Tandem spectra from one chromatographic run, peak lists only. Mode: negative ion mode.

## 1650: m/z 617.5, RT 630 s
130.4	6
283.3	9
284.3	6
285.3	12
363.2	100
364.2	12
365.2	13
531.4	70
532.4	24
533.4	12
601.5	63
602.5	52
603.5	14
617.5	42

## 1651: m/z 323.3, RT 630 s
323.3	100

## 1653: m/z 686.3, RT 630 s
126.9	46
255.2	15
312.3	42
313.3	26
476.3	20
516.3	15
641.6	100
642.6	35

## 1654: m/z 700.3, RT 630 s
126.9	7
237.0	4
285.0	6
305.0	5
312.3	81
313.3	7
313.3	5
367.4	6
456.3	8
476.3	11
496.3	7
516.3	18
641.6	100
642.6	30

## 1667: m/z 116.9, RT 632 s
100.9	59
116.9	100

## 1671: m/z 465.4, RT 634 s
387.3	29
389.3	42
405.3	43
406.3	30
407.3	100
408.0	19

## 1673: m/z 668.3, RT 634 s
116.9	70
126.9	100
287.0	62

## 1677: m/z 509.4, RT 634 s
363.2	100
509.2	71

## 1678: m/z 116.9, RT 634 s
100.9	68
116.9	100

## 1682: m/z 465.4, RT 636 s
389.3	45
407.3	100

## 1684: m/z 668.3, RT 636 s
116.9	100
126.9	43
533.4	38
620.5	34

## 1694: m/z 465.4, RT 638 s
137.1	14
195.1	15
389.3	50
407.3	100

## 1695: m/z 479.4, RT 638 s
126.9	83
479.5	100

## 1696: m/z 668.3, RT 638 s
126.9	100
533.4	74
534.4	88
604.4	67

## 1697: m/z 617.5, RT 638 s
126.9	11
143.1	12
283.3	11
284.3	8
363.2	90
364.2	17
531.4	87
532.4	26
601.5	100
602.5	44
603.5	17
615.2	7
617.5	39

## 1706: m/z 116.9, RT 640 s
100.9	41
116.9	100

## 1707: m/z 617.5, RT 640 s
363.2	100
364.2	23
365.2	9
531.4	86
532.4	27
533.4	7
601.5	68
602.5	33
603.4	7
617.5	33

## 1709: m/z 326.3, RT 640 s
281.2	100

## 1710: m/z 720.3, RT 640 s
126.9	36
312.3	100
313.3	38

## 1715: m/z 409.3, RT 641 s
409.3	100

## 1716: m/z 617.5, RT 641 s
126.9	8
363.2	6
363.2	100
364.2	32
365.2	16
531.4	87
532.4	34
533.4	14
601.5	88
602.5	37
603.5	17
617.5	32

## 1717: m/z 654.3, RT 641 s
112.9	4
113.0	100
126.9	8
163.0	5
255.2	5
654.5	5

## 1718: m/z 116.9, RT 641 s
100.9	31
116.9	100

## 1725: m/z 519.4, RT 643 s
126.9	15
149.0	5
219.1	6
457.4	5
473.4	100
474.4	40
475.4	7

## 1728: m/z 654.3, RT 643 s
113.0	100
119.0	26
163.0	57
312.3	20

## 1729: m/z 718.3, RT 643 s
116.9	16
126.9	19
255.7	20
312.3	100
313.3	23
377.7	26
681.6	18
701.5	16

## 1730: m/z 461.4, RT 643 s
460.3	100
461.4	83

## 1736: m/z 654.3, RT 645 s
113.0	15
119.0	29
121.0	2
126.9	2
163.0	100
164.0	4
165.0	2
312.3	28
313.3	8
314.3	3
323.3	2
534.3	4
571.3	2

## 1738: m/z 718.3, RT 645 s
126.9	13
312.3	100
313.3	16
313.3	12
670.6	27
716.6	15

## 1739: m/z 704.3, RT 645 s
227.2	10
230.8	7
312.3	12
515.1	7
641.6	20
642.6	100
643.6	49
644.6	24

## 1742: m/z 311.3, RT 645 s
274.9	34
311.3	100

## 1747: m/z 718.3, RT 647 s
246.8	10
258.8	15
259.8	13
260.8	12
312.3	100
313.3	53
671.6	10

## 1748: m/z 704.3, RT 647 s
227.2	6
312.3	5
641.6	17
642.6	100
643.6	29
644.6	11
702.5	5

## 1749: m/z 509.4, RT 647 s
126.9	97
434.3	100

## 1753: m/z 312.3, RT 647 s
221.1	85
312.3	69
312.3	100

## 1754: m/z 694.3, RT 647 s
172.8	60
283.2	65
634.6	100
635.6	49
677.4	70

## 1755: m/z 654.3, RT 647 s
113.0	2
119.0	44
163.0	100
195.0	2
221.0	2
282.3	3
312.3	32
313.3	6
323.3	4
617.5	2

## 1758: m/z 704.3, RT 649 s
126.9	13
641.6	20
642.6	100
643.6	34
644.6	9

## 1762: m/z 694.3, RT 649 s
126.9	100
634.6	96
635.6	83

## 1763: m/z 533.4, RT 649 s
473.4	100
474.4	26
475.4	6
533.4	9

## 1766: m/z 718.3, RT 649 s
227.2	2
312.3	100
313.3	3
313.3	12
534.3	2
578.3	2
680.6	3
716.6	4

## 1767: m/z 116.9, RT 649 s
100.9	67
116.9	100

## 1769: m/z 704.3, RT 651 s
126.9	10
256.3	9
283.3	7
312.3	21
641.6	27
642.6	100
643.6	42
644.6	19
644.6	6

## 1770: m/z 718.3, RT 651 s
113.1	2
242.2	2
312.3	100
313.3	32
423.0	2
514.3	3
545.9	2
578.3	7
670.6	2
681.6	5
716.6	2

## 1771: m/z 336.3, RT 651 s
287.9	3
336.3	100

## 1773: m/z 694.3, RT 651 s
126.9	82
374.3	100
410.3	88
694.4	86

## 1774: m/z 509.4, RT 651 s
126.9	66
133.5	74
363.2	100
509.3	68

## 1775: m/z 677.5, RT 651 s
255.2	36
677.4	100

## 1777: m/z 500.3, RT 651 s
171.1	86
457.3	100

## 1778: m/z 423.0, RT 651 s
423.2	64
423.4	100

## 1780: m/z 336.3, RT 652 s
336.3	100

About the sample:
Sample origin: Asparagopsis taxiformis
Instrument: Bruker timsTOF
Sample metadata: material: gametophyte thalli; sampling year: 2021; time: Fall; month: 10; sample source: sample
Study: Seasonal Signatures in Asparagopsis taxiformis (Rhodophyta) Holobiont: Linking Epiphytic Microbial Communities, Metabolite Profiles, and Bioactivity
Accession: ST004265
